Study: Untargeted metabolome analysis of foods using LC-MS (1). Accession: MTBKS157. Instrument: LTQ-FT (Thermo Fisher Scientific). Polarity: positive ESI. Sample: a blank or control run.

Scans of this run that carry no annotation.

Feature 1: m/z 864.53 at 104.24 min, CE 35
743.49, 999 / 847.35, 670 / 531.49, 427 / 431.59, 425 / 472.70, 353 / 832.69, 276 / 609.06, 186

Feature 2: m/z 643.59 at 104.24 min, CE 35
627.34, 999 / 567.32, 914 / 372.65, 714 / 416.90, 666 / 357.40, 625 / 626.28, 601 / 481.30, 519 / 351.00, 503 / 595.44, 458 / 523.72, 430 / 579.39, 417 / 255.41, 342 / 171.00, 267 / 613.67, 247

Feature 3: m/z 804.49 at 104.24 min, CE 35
787.15, 999 / 527.51, 405 / 683.43, 320 / 593.18, 288 / 531.23, 250 / 633.87, 205 / 267.43, 160 / 787.78, 121 / 432.35, 114 / 648.80, 95 / 742.06, 87 / 266.69, 87 / 373.44, 84 / 216.21, 81 / 767.70, 66

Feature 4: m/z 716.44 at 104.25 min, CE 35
699.26, 999 / 655.41, 149 / 329.44, 106 / 648.98, 100 / 372.29, 95 / 531.59, 95 / 431.51, 93 / 601.03, 87 / 552.54, 87 / 698.34, 86 / 660.34, 80 / 685.42, 80 / 442.42, 77 / 544.72, 75 / 566.99, 75 / 396.94, 71 / 434.43, 69 / 463.22, 65 / 234.11, 61 / 649.63, 51 / 368.25, 49 / 224.22, 49 / 309.24, 48 / 289.28, 47 / 213.18, 47 / 637.12, 45 / 507.26, 44 / 595.36, 44 / 233.03, 41 / 249.15, 36 / 505.41, 35 / 680.64, 33 / 455.38, 32 / 322.31, 32 / 486.95, 32 / 700.00, 29

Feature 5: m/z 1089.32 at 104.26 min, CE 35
429.30, 999 / 719.60, 866 / 326.21, 713 / 983.35, 682 / 301.53, 506 / 561.06, 366 / 558.41, 269

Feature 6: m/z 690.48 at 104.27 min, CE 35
673.13, 999 / 587.56, 650 / 641.52, 558 / 646.93, 538 / 573.30, 502 / 607.23, 484 / 671.80, 460 / 635.11, 389 / 609.48, 260 / 585.26, 250 / 297.39, 158 / 412.37, 156 / 525.76, 100 / 425.59, 95

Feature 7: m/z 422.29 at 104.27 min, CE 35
265.34, 999 / 391.24, 794 / 377.10, 767 / 386.96, 463 / 355.00, 438 / 372.21, 407 / 329.36, 384 / 376.18, 370 / 145.13, 365 / 214.78, 321 / 245.10, 320 / 250.07, 255 / 241.29, 252 / 392.55, 213 / 213.15, 201 / 373.14, 176 / 253.17, 173 / 364.27, 172 / 357.30, 169 / 211.13, 165 / 283.02, 157 / 257.31, 157 / 281.14, 139 / 189.34, 125 / 297.57, 115 / 390.05, 110 / 239.19, 105 / 338.91, 97 / 142.70, 93 / 194.89, 85 / 299.63, 81 / 147.11, 67 / 233.20, 67 / 320.22, 67 / 158.92, 61 / 225.49, 55

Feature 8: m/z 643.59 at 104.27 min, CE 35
408.97, 999 / 553.19, 533 / 359.17, 511 / 570.21, 499 / 549.56, 374 / 479.32, 330 / 609.05, 257 / 559.07, 211 / 505.77, 166 / 471.12, 144 / 496.96, 111 / 371.94, 79

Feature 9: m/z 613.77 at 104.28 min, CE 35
596.36, 999 / 582.35, 724 / 434.68, 650 / 572.48, 434 / 527.01, 274 / 197.13, 264 / 400.39, 251 / 287.09, 227 / 340.38, 212 / 423.05, 196 / 546.06, 182 / 331.01, 140 / 506.66, 124

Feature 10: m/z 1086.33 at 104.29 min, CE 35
341.47, 999 / 765.60, 724 / 560.51, 621 / 1037.23, 497 / 915.47, 488 / 430.34, 453 / 1006.71, 451 / 405.85, 381 / 1051.62, 380

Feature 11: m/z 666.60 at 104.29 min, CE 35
401.40, 999 / 649.19, 756 / 337.12, 570 / 618.38, 559 / 599.55, 491 / 311.53, 463 / 543.89, 443 / 650.56, 379 / 561.41, 357 / 389.20, 335 / 649.79, 326 / 625.46, 290 / 618.98, 198 / 513.92, 192 / 610.60, 185 / 338.16, 180 / 395.12, 166 / 393.40, 132 / 443.29, 130 / 483.87, 99 / 332.38, 82 / 355.18, 73

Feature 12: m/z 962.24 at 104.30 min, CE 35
944.01, 999 / 655.98, 560 / 861.16, 538 / 571.33, 107

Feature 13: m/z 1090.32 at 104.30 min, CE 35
660.59, 999 / 1071.95, 657 / 356.95, 224 / 711.22, 224

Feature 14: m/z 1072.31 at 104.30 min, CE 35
589.22, 999 / 857.95, 406 / 925.95, 363 / 640.90, 144

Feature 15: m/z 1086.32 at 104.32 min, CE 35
941.98, 999 / 833.07, 436 / 519.98, 196 / 790.77, 166 / 804.78, 159 / 430.30, 159 / 998.79, 135 / 969.83, 123

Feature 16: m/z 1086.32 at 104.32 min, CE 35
445.12, 999 / 1056.02, 860 / 429.86, 657 / 604.74, 652 / 327.09, 570 / 845.63, 419 / 437.54, 413 / 1086.71, 337 / 355.09, 312 / 1078.18, 290 / 405.33, 276 / 342.09, 269 / 644.12, 240 / 753.47, 221 / 519.31, 212 / 866.85, 187 / 749.74, 186

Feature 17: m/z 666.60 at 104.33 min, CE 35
461.47, 999 / 607.68, 451 / 650.19, 390 / 621.46, 337 / 311.79, 286 / 557.68, 199

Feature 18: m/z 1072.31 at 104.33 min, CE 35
775.63, 999 / 1029.83, 758 / 367.64, 715 / 579.49, 534 / 312.50, 417

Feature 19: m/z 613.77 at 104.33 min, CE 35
596.18, 999 / 479.11, 346 / 387.75, 332 / 166.32, 296 / 546.54, 296 / 493.44, 283 / 519.45, 261 / 534.09, 204 / 564.52, 200 / 230.25, 198 / 357.28, 193 / 466.18, 190 / 468.59, 170 / 300.19, 150 / 251.20, 146 / 366.19, 145 / 295.15, 142 / 287.08, 132 / 550.64, 119 / 477.01, 112 / 613.96, 102 / 297.27, 94 / 522.42, 92 / 583.07, 89 / 527.34, 87 / 551.66, 82 / 482.55, 76 / 490.65, 76 / 243.07, 71 / 505.31, 64 / 577.39, 61 / 596.81, 59 / 495.53, 51 / 543.44, 46

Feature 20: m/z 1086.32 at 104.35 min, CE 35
1037.61, 999 / 1086.35, 887 / 356.33, 710 / 811.93, 502 / 582.91, 314 / 429.02, 230 / 994.54, 139

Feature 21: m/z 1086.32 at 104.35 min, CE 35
1011.96, 999 / 518.95, 977 / 355.09, 974 / 371.35, 904 / 914.90, 869 / 1036.86, 457

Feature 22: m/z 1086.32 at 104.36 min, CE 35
355.10, 999 / 1038.49, 964 / 507.97, 775 / 617.87, 685 / 504.73, 408 / 717.86, 296 / 325.16, 278 / 817.62, 272 / 685.59, 222 / 645.00, 154 / 632.00, 120

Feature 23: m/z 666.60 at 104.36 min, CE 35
506.38, 999 / 614.39, 990 / 386.19, 977 / 359.88, 841 / 405.09, 710 / 590.49, 458 / 337.43, 447 / 595.19, 422 / 607.63, 372 / 636.18, 323 / 649.46, 322

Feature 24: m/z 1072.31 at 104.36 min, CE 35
436.24, 999 / 1002.74, 964 / 993.23, 781 / 871.21, 647 / 294.32, 623 / 796.19, 619 / 769.99, 605 / 1024.54, 576

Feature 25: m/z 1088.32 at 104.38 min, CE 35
429.12, 999 / 528.25, 174 / 999.17, 111 / 729.74, 77

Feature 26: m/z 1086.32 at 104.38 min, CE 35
355.13, 999 / 1051.00, 666 / 1011.60, 576 / 577.07, 391 / 967.61, 320 / 986.83, 282 / 926.97, 227 / 1010.00, 173 / 340.98, 147 / 719.24, 144 / 1059.23, 143 / 998.58, 137 / 930.49, 100 / 900.64, 100 / 941.89, 94

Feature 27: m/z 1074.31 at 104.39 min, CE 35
709.44, 999 / 1074.19, 660

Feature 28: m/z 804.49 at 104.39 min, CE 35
787.28, 999 / 469.42, 574 / 804.30, 472 / 580.99, 341 / 786.10, 290 / 567.04, 267 / 449.75, 257 / 725.50, 230 / 637.48, 225 / 760.12, 111 / 274.05, 89 / 429.69, 79 / 681.31, 67

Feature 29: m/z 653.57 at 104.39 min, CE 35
383.47, 999 / 604.44, 998 / 201.14, 828 / 636.83, 792 / 455.32, 672 / 605.50, 657 / 487.63, 531 / 356.37, 510 / 319.44, 496 / 439.45, 491 / 537.66, 485 / 289.20, 468 / 623.29, 451 / 637.62, 427 / 520.15, 425 / 627.20, 342 / 495.15, 319 / 365.97, 299 / 285.12, 296 / 317.39, 269 / 545.13, 264 / 608.82, 250 / 483.36, 227 / 485.67, 226 / 425.35, 197 / 303.09, 197 / 355.51, 196 / 566.44, 191 / 479.44, 163 / 465.56, 160 / 577.49, 153 / 601.20, 153 / 202.04, 153 / 561.42, 138 / 395.49, 138 / 471.51, 138

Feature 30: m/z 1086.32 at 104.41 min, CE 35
1034.96, 999 / 1046.85, 916 / 381.12, 850 / 503.17, 573 / 428.93, 560 / 803.76, 472 / 371.06, 180

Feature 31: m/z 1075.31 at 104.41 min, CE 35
1013.67, 999 / 647.50, 395 / 1011.98, 372 / 475.36, 264

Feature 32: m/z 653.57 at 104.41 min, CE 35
214.95, 999 / 402.61, 677 / 594.16, 623 / 636.49, 604 / 568.78, 455 / 425.10, 427 / 499.42, 342 / 324.44, 327 / 637.20, 289 / 448.80, 273 / 372.48, 251 / 400.18, 249 / 281.26, 170 / 426.45, 166 / 337.95, 161

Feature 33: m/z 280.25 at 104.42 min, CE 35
249.11, 999

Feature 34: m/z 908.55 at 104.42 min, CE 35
787.54, 999 / 891.55, 508 / 462.88, 481 / 803.16, 473 / 481.15, 370 / 890.50, 360 / 730.67, 289 / 351.44, 244 / 520.96, 229 / 539.52, 186 / 547.89, 166 / 353.29, 131 / 298.87, 104 / 546.08, 82 / 397.41, 74

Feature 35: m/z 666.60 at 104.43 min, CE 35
594.58, 999 / 617.42, 993 / 599.64, 789 / 337.28, 719 / 341.14, 594 / 579.59, 538 / 608.78, 503 / 610.61, 446 / 575.68, 438 / 648.58, 425 / 505.62, 377 / 306.94, 366 / 565.19, 286 / 198.93, 249 / 327.04, 215 / 625.23, 215 / 473.06, 172 / 489.45, 164 / 596.28, 144 / 195.08, 130

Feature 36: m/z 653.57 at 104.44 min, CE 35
377.04, 999 / 479.14, 762 / 635.84, 696 / 229.40, 676 / 402.86, 577 / 418.41, 576 / 443.50, 533 / 583.78, 408 / 205.18, 408 / 401.26, 357 / 604.96, 356 / 350.98, 332 / 595.22, 331 / 369.38, 321 / 497.14, 311 / 383.56, 300 / 603.19, 267 / 218.83, 218 / 208.09, 204 / 371.31, 185 / 389.04, 177 / 445.49, 145 / 589.25, 131 / 345.23, 89 / 201.08, 84 / 325.45, 84

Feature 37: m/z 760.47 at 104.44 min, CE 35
743.36, 999 / 416.72, 310 / 742.13, 240 / 639.19, 208 / 287.13, 115 / 505.21, 113 / 447.58, 111 / 728.60, 108 / 700.72, 105 / 341.06, 97 / 655.44, 97 / 495.33, 95 / 711.24, 94 / 498.57, 91 / 355.51, 83 / 656.64, 78 / 570.27, 76 / 658.83, 74 / 507.06, 73 / 263.30, 73 / 732.51, 72 / 484.40, 72 / 357.17, 72 / 461.22, 69 / 311.22, 64 / 729.64, 56 / 727.13, 52 / 690.23, 52 / 374.34, 48 / 696.64, 47 / 684.82, 46 / 517.55, 46 / 626.53, 43 / 713.96, 41 / 620.96, 40 / 314.05, 40

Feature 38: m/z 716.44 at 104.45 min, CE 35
699.21, 999 / 567.06, 140 / 669.91, 140 / 459.43, 133 / 499.01, 111 / 672.68, 92 / 559.15, 85 / 552.74, 85 / 649.60, 79 / 285.14, 79 / 647.44, 75 / 563.33, 69 / 417.23, 62 / 235.28, 61 / 667.22, 58 / 337.11, 55 / 535.63, 51 / 267.30, 47 / 451.44, 46 / 355.02, 45 / 595.58, 44 / 349.40, 39 / 478.30, 39 / 641.61, 37 / 680.09, 30 / 560.36, 30 / 358.33, 26 / 309.28, 21

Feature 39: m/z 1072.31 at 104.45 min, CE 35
978.82, 999 / 808.56, 693 / 771.63, 297 / 399.38, 219

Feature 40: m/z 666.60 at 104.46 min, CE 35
648.02, 999 / 635.31, 565 / 617.60, 209 / 234.05, 196 / 436.32, 185 / 311.44, 162 / 238.95, 146 / 323.32, 86
